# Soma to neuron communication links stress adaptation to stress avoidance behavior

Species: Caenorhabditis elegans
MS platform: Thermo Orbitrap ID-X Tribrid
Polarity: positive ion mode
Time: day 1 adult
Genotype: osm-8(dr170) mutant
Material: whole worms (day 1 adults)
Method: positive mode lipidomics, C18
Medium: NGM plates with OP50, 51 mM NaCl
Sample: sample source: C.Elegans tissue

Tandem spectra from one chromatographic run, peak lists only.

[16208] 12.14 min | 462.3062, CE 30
59.060 [500]
69.890 [453]
88.112 [999]
102.128 [523]

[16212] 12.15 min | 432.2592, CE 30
59.060 [264]
74.071 [177]
88.112 [999]
159.066 [204]

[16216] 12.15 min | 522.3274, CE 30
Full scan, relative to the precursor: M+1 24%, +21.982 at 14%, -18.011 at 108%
84.068 [576]
88.112 [999]
103.060 [552]
424.048 [572]

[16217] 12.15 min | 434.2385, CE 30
59.060 [455]
64.081 [315]
74.096 [414]
88.112 [999]
105.906 [391]
173.035 [343]
195.160 [335]
206.829 [375]
265.304 [277]

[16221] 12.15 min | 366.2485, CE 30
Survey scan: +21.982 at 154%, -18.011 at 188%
65.150 [999]
92.855 [859]

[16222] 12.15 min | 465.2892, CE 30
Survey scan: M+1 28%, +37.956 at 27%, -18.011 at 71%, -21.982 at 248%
57.330 [878]
61.334 [999]
62.348 [782]
88.112 [943]
124.012 [864]
181.268 [790]
218.487 [917]
236.688 [988]
329.321 [703]

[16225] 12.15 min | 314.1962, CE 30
53.985 [544]
88.112 [999]
123.049 [656]
199.981 [665]
253.229 [567]

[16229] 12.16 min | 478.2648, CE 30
59.060 [92]
88.112 [999]
242.943 [118]
410.364 [77]

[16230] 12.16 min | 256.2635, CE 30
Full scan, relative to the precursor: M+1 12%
58.097 [161]
111.045 [160]
210.639 [134]
256.263 [999]

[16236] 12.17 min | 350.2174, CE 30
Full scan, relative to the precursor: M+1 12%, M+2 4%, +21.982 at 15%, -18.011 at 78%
113.980 [724]
154.948 [999]
250.037 [795]
295.866 [878]
303.746 [763]

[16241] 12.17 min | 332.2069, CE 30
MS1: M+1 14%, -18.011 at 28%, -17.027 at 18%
54.954 [444]
60.957 [438]
88.112 [999]
116.976 [433]
147.154 [410]
169.086 [730]
247.204 [517]

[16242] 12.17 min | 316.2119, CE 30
88.112 [999]
90.948 [658]
111.044 [914]
124.946 [857]
137.999 [704]
316.214 [910]

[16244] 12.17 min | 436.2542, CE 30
99.043 [92]
109.048 [91]
149.023 [999]
167.034 [270]
421.802 [105]

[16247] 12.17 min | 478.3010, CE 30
59.061 [108]
88.112 [999]
91.919 [101]
99.044 [155]

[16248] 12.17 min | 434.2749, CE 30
88.112 [999]
97.065 [395]
201.182 [334]
206.877 [309]

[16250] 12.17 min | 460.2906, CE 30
88.112 [999]
97.065 [343]
102.127 [385]
119.085 [836]
135.081 [441]
159.066 [897]
383.316 [775]

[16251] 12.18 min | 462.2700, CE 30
57.980 [365]
59.061 [371]
88.112 [999]
102.128 [573]

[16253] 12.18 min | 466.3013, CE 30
240.210 [771]
283.261 [999]
316.109 [789]

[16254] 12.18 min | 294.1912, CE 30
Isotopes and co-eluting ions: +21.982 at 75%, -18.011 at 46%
257.395 [806]
269.139 [999]
273.817 [805]

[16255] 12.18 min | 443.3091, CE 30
59.060 [143]
95.403 [77]
96.589 [82]
124.360 [85]
205.079 [999]

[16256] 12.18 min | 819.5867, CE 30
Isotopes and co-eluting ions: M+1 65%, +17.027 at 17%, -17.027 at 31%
146.982 [739]
184.074 [999]
288.798 [427]
528.648 [370]
636.504 [802]
752.208 [379]
786.440 [369]

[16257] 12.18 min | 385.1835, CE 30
59.060 [561]
88.112 [856]
97.065 [999]
109.064 [744]
123.042 [529]
123.080 [551]

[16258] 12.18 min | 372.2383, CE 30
51.854 [204]
56.380 [189]
59.061 [234]
73.123 [174]
79.844 [204]
88.112 [999]
133.145 [199]

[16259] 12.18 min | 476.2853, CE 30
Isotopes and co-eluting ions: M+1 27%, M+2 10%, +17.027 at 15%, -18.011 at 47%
59.060 [522]
72.057 [326]
79.006 [328]
88.112 [999]
102.128 [357]
104.958 [369]
390.993 [370]
407.102 [327]

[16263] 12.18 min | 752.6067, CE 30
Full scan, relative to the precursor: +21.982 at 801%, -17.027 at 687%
86.097 [30]
184.073 [999]

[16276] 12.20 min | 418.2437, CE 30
59.060 [539]
74.096 [325]
88.112 [999]
102.128 [414]
117.144 [301]
198.974 [311]
385.728 [330]

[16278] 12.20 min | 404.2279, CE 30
88.112 [999]
118.732 [280]
129.880 [309]
132.553 [305]
135.926 [294]
271.479 [290]

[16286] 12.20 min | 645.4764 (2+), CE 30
187.028 [300]
218.156 [339]
229.932 [423]
340.321 [999]
375.816 [343]
410.265 [331]
645.481 [801]
647.748 [350]
1064.091 [365]
1280.193 [383]

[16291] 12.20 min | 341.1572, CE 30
54.473 [856]
60.802 [889]
67.604 [944]
76.893 [999]
97.065 [984]
196.600 [914]
209.080 [963]

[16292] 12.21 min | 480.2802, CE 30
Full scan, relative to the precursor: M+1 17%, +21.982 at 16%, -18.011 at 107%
74.078 [368]
88.112 [999]
113.897 [390]
304.881 [408]
358.886 [382]

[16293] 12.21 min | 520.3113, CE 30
88.112 [999]
102.128 [550]
103.708 [464]
118.670 [482]
130.744 [456]
358.510 [445]
482.734 [508]

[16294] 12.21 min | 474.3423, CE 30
59.060 [781]
74.096 [590]
88.112 [999]
214.963 [410]
340.698 [339]
389.285 [428]
418.458 [432]

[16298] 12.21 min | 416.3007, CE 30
59.061 [268]
79.799 [195]
80.690 [222]
88.112 [999]
99.290 [238]
103.172 [232]
103.370 [248]
119.086 [215]
134.513 [222]
153.589 [201]
191.475 [217]

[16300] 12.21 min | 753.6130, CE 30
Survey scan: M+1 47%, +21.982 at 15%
86.096 [24]
184.073 [999]
613.518 [21]

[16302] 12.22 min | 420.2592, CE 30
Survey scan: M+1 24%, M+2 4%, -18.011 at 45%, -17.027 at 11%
88.112 [960]
97.065 [999]
115.074 [855]
168.924 [889]
396.957 [885]

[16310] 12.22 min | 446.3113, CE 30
88.112 [999]
102.127 [479]
111.071 [254]
232.750 [251]

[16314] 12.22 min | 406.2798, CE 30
52.667 [404]
65.517 [484]
78.249 [424]
88.112 [999]
91.303 [448]
97.065 [636]
98.240 [434]
270.081 [523]

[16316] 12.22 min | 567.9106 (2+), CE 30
123.118 [440]
139.152 [217]
149.626 [221]
284.185 [436]
367.310 [475]
368.353 [951]
467.860 [893]
468.361 [500]
468.861 [294]
485.284 [441]
567.912 [999]
803.145 [244]

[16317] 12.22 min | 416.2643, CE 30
59.060 [543]
62.499 [318]
71.185 [343]
77.316 [326]
88.112 [999]
115.217 [338]
116.563 [316]
131.916 [365]
186.387 [325]
269.576 [476]

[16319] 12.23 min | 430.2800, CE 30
59.060 [447]
88.112 [999]
101.028 [265]
101.887 [305]
166.095 [304]
386.990 [364]

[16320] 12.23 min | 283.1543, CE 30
76.816 [962]
139.077 [973]
143.053 [999]

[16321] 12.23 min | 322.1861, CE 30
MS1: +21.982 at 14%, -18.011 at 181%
87.906 [920]
103.095 [924]
111.081 [999]
277.826 [855]

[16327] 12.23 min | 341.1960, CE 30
52.682 [836]
63.033 [887]
66.714 [821]
112.627 [999]
153.924 [797]
172.988 [998]
302.632 [808]

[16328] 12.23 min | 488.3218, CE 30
54.655 [221]
64.303 [249]
69.618 [222]
88.112 [999]
102.127 [235]
103.444 [263]
179.066 [222]
219.396 [288]
272.663 [242]

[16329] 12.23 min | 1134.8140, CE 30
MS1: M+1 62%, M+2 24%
166.159 [120]
284.185 [622]
285.181 [213]
368.354 [999]
376.065 [122]
485.288 [353]
651.533 [259]
733.604 [132]
1087.783 [144]
1134.806 [854]

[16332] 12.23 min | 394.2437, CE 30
52.824 [662]
58.449 [733]
63.861 [777]
78.410 [717]
100.477 [758]
118.266 [749]
123.079 [999]
306.966 [765]

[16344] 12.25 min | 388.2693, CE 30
76.825 [135]
79.327 [142]
88.112 [999]
92.053 [131]
99.721 [132]
174.258 [135]
232.015 [132]

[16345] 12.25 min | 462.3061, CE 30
59.061 [817]
88.112 [951]
97.065 [548]
102.128 [999]

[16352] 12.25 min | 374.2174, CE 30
74.096 [462]
88.112 [999]
118.869 [298]
305.183 [420]

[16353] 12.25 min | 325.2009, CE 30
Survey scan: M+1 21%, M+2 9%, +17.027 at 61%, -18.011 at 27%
61.860 [999]
61.917 [750]
63.518 [743]
67.554 [730]
75.813 [751]
94.513 [829]
109.173 [897]
109.963 [872]
305.076 [840]

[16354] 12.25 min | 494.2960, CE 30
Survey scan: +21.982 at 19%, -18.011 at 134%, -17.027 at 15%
57.285 [999]
139.137 [840]
202.965 [962]
240.527 [875]
443.823 [953]

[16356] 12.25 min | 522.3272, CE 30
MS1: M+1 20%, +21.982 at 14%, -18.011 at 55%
57.507 [739]
71.673 [786]
74.938 [723]
88.112 [999]
254.823 [768]
269.422 [822]

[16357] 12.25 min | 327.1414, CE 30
52.329 [867]
52.483 [999]
72.783 [868]
107.402 [891]

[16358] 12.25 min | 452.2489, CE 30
55.043 [652]
59.060 [645]
89.060 [923]
118.904 [606]
133.086 [999]
239.147 [817]
325.700 [632]

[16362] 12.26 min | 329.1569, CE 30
62.306 [913]
63.162 [939]
85.846 [898]
105.602 [845]
142.445 [999]
170.164 [998]
247.214 [890]
267.799 [871]

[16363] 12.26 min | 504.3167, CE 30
59.060 [476]
63.052 [333]
88.112 [999]
102.127 [362]

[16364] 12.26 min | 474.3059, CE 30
59.060 [931]
88.112 [999]
125.061 [421]
180.906 [433]
183.205 [416]
196.014 [439]

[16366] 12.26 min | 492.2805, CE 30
53.012 [347]
88.112 [563]
102.128 [999]
121.102 [310]

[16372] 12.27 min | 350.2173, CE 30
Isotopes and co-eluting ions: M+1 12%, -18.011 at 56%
51.080 [999]
58.731 [854]
95.544 [831]
97.052 [776]
112.310 [896]

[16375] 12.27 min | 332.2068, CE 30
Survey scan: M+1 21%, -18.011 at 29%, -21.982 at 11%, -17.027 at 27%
88.112 [999]
97.986 [440]
130.861 [527]
169.085 [543]
220.023 [476]
261.785 [451]

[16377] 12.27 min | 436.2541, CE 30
97.222 [97]
123.302 [98]
135.765 [103]
149.023 [999]
167.033 [121]
183.162 [102]

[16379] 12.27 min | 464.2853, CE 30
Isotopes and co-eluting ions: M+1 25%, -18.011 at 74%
51.001 [531]
63.067 [502]
74.096 [999]
88.112 [766]
259.914 [558]

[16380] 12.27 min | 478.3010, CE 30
59.060 [163]
65.891 [107]
88.112 [999]

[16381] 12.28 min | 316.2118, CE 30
102.092 [615]
111.045 [671]
177.958 [497]
316.214 [999]

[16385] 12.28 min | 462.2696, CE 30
54.426 [546]
56.668 [584]
59.450 [622]
88.112 [999]
97.065 [661]
266.521 [650]
280.704 [630]

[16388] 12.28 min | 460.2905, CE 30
59.060 [624]
73.894 [382]
74.000 [355]
88.112 [999]
119.085 [647]
159.066 [936]
205.760 [441]
383.315 [712]

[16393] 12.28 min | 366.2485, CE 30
78.018 [999]
93.002 [972]

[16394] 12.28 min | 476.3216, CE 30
51.955 [648]
59.060 [569]
88.112 [999]
97.065 [817]
228.016 [538]
394.178 [575]

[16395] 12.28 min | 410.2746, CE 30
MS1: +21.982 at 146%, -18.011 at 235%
56.873 [892]
58.192 [949]
75.683 [854]
107.829 [987]
170.473 [999]

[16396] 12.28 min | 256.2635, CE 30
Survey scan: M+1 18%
74.066 [174]
111.045 [173]
122.991 [150]
256.263 [999]

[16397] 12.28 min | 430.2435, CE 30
56.693 [431]
67.329 [476]
69.405 [445]
88.112 [999]
88.762 [473]

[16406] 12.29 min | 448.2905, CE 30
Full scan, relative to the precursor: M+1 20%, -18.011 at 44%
59.060 [265]
88.112 [999]
99.044 [394]
123.080 [368]

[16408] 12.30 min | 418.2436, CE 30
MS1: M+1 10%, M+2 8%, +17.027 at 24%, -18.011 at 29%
52.989 [593]
59.061 [812]
74.097 [778]
88.112 [999]
97.064 [633]
235.273 [478]

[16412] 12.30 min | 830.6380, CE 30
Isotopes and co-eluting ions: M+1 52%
184.073 [999]
772.584 [66]
